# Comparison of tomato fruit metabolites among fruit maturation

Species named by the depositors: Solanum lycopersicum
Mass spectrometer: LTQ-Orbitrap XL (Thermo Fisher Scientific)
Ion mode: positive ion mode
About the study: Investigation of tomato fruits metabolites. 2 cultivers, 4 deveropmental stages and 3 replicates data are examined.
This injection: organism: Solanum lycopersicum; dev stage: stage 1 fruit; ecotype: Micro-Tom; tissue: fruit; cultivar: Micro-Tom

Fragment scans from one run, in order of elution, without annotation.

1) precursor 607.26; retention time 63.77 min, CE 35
strong (>30%): 606.86

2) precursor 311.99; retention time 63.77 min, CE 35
strong (>30%): 293.80 294.93 291.75
medium (5-30%): 194.80 285.03 284.34

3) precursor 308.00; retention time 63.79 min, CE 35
strong (>30%): 272.26 287.17
medium (5-30%): 178.86

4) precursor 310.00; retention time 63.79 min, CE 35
strong (>30%): 291.94 286.77 289.32 281.76

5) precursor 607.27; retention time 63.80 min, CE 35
strong (>30%): 606.87

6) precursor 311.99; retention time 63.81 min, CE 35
strong (>30%): 293.77 294.89 276.70
medium (5-30%): 174.92 219.96 284.00 269.25 270.90 209.80 251.82

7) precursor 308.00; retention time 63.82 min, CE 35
strong (>30%): 289.92 287.21
medium (5-30%): 181.82 161.83

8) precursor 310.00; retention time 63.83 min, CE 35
strong (>30%): 291.68 288.74
medium (5-30%): 268.30 307.70 292.94 213.26

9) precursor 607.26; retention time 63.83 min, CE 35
strong (>30%): 606.97

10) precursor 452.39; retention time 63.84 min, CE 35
strong (>30%): 434.80
medium (5-30%): 434.02

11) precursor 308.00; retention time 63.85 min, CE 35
strong (>30%): 267.25
medium (5-30%): 234.94

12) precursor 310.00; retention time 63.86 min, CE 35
strong (>30%): 291.97
medium (5-30%): 292.69 289.73 250.80

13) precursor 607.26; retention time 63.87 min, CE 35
strong (>30%): 606.88

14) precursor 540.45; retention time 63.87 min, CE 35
strong (>30%): 534.59
medium (5-30%): 522.74 326.77

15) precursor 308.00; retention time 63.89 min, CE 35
strong (>30%): 307.63
weak (<5%): 290.90 279.76 287.79 305.99 289.68 191.89

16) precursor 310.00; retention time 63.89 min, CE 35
strong (>30%): 292.00
medium (5-30%): 292.87 193.84

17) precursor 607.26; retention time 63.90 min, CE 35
strong (>30%): 606.91

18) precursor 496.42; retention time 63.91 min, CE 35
strong (>30%): 478.77
medium (5-30%): 282.79 479.84 478.04

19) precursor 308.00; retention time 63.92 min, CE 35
strong (>30%): 279.71 289.88 265.73 254.32
medium (5-30%): 291.14

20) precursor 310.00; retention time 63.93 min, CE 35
strong (>30%): 309.61
weak (<5%): 292.72 289.20 292.05 290.01

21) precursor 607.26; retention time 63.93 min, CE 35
strong (>30%): 606.90

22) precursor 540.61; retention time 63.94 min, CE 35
strong (>30%): 534.61
medium (5-30%): 522.70
weak (<5%): 326.79 536.02

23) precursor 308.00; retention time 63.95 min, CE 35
strong (>30%): 289.85 266.77
medium (5-30%): 290.76 279.89 271.98

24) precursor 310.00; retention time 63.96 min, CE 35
strong (>30%): 291.90
medium (5-30%): 289.93 281.71 280.88
weak (<5%): 271.88 293.02 279.08 283.02

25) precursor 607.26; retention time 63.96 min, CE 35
strong (>30%): 606.87

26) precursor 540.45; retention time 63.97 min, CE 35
strong (>30%): 534.57
medium (5-30%): 522.81 326.83

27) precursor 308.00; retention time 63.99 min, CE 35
strong (>30%): 290.74 280.74 289.79 220.80

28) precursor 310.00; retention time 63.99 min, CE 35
strong (>30%): 291.81 266.86 290.28 273.89
medium (5-30%): 179.07 274.81 300.28 251.88 292.88

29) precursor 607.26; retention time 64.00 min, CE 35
strong (>30%): 606.88

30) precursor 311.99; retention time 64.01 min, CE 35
strong (>30%): 292.68 291.26 150.16 183.88
